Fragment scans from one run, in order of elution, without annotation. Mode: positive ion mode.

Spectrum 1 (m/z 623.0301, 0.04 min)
393.972:131 413.984:143 415.971:210 455.986:367 477.988:330 540.008:618 541.012:126 558.016:144 559.023:196 623.030:999

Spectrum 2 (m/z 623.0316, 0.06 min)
290.932:134 393.967:237 413.974:219 457.979:107 475.999:101 477.990:308 493.993:126 540.006:554 558.018:194 623.031:999

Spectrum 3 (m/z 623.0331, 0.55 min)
269.933:164 290.926:167 391.977:154 455.985:165 475.994:172 477.991:469 540.008:999 541.005:169 558.017:496 623.032:856

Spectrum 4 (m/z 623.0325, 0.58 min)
331.957:203 393.970:316 455.996:196 475.990:208 477.988:371 496.001:182 540.005:937 541.017:236 558.018:219 623.032:999

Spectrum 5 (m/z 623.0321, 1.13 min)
351.959:304 393.976:197 413.969:171 415.974:258 455.987:211 475.988:280 477.990:496 540.005:999 558.020:351 623.033:722

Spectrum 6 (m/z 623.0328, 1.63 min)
393.967:214 415.969:204 455.989:139 457.986:149 475.996:267 477.985:319 538.016:115 540.005:588 558.010:216 623.032:999

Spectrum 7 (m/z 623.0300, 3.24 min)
314.169:172 331.954:174 393.978:240 413.262:167 475.991:256 477.988:350 540.004:616 541.008:176 558.013:293 623.032:999

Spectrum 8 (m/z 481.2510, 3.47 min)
120.078:102 139.039:129 140.038:81 184.084:73 187.106:82 198.000:76 216.128:80 239.086:79 252.121:999 292.968:81

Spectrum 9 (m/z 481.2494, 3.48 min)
110.073:111 124.071:130 139.042:111 242.167:122 252.119:999 253.127:121 254.118:113 274.113:134 340.203:119 370.056:145

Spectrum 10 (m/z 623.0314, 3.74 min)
269.942:207 351.954:202 393.971:441 455.987:287 475.990:225 477.986:368 540.007:719 541.003:223 558.008:294 623.027:999

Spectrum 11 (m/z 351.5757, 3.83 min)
102.060:151 153.002:268 160.042:224 181.063:288 197.056:360 202.106:202 237.133:154 261.021:999 273.090:279 345.233:167

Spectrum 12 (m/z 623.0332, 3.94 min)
325.182:150 413.978:207 455.990:185 457.241:174 477.180:152 477.988:482 540.001:999 541.009:229 558.017:268 623.034:832

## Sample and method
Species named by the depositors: Homo sapiens
MS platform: maXis
Preparation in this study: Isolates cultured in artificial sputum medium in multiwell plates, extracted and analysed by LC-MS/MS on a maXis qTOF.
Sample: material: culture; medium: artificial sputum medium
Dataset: CF Strains ASM Media
Keywords: Cystic Fibrosis, isolates, pathogen
